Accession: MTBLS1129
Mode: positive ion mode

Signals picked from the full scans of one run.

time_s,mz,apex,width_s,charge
277,367.135,9.3e3,3,1
277,225.914,2.3e3,2,-
277,788.620,2.1e3,9,1
277,328.897,1.6e3,123,-
278,657.234,1.9e3,14,-
278,115.964,2.4e3,8,-
278,784.582,1.7e3,9,-
279,250.177,9.9e3,7,-
279,249.918,2.3e3,2,-
279,245.914,2.8e3,24,-
279,241.995,1.9e3,1,-
279,230.889,1.6e3,1,-
280,301.075,4.0e3,80,-
281,282.903,4.1e3,5,-
281,288.923,1.7e3,3,-
281,118.122,8.2e3,3,-
282,154.004,2.7e3,140,-
282,271.188,9.4e3,3,1
282,289.188,2.0e3,5,-
282,282.907,4.2e3,9,-
282,218.974,1.9e3,3,-
283,223.990,1.7e3,7,-
283,787.602,2.2e3,41,-
283,331.843,2.0e3,67,-
284,344.212,4.9e3,3,1
284,249.918,2.3e3,4,-
284,308.125,5.8e3,3,-
284,257.975,5.0e3,10,-
284,271.913,1.7e3,7,-
284,226.215,2.3e3,2,-
285,241.995,1.8e3,4,-
285,255.010,1.6e3,8,-
286,788.621,2.0e3,6,-
286,744.554,1.7e3,4,-
286,603.532,2.3e3,6,-
286,703.578,2.2e3,4,-
287,761.587,2.3e3,23,-
287,255.013,1.6e3,3,-
287,216.086,1.6e3,2,-
287,206.190,2.0e3,2,-
287,359.289,7.6e3,2,-
287,208.943,4.8e3,176,-
287,266.935,1.6e3,5,-
287,782.566,1.6e3,19,-
288,247.891,2.6e3,9,-
288,249.915,2.2e3,3,-
288,703.570,2.0e3,10,-
288,229.942,1.9e3,13,-
288,230.889,1.6e3,8,-
288,299.892,2.0e3,8,-
288,111.009,1.7e3,47,-
288,257.979,4.9e3,5,-
289,255.010,1.6e3,2,-
290,353.156,3.1e3,3,-
290,89.507,2.0e3,95,-
291,240.965,1.9e3,3,-
291,257.975,4.6e3,7,-
291,282.903,4.4e3,6,-
291,204.888,2.0e3,38,-
291,288.920,1.9e3,5,-
291,309.131,5.7e3,3,-
291,274.968,2.1e3,2,-
292,229.142,2.5e3,3,-
292,299.898,1.9e3,4,-
292,118.064,8.9e3,61,-
292,365.278,5.0e3,3,-
292,255.157,4.5e3,3,-
292,343.295,2.4e3,3,-
292,230.889,1.6e3,14,-
292,257.979,5.0e3,5,-
293,185.115,3.5e3,3,-
293,229.942,1.9e3,11,-
293,350.140,2.8e3,2,-
293,165.987,1.6e3,1,-
294,216.089,1.8e3,9,-
294,171.139,3.6e3,3,-
294,414.300,2.9e3,3,-
294,149.081,1.8e3,29,-
294,299.898,1.8e3,1,-
294,219.896,4.7e3,32,-
294,385.901,1.6e3,51,-
294,371.269,1.5e3,2,-
295,256.263,2.9e3,3,-
295,288.923,1.8e3,3,-
295,342.264,4.1e3,3,-
295,790.561,2.2e3,3,-
296,301.284,1.7e3,3,-
296,282.907,4.2e3,4,-
296,603.533,2.3e3,12,-
297,318.299,4.1e3,3,-
297,788.615,1.9e3,6,-
297,784.582,1.7e3,19,-
297,256.954,3.7e3,87,-
297,288.920,1.8e3,2,-
297,271.913,1.7e3,3,-
297,167.547,2.8e3,12,-
298,245.914,2.2e3,3,-
298,223.990,1.6e3,3,-
298,344.219,4.9e3,3,1
298,297.875,2.5e3,123,-
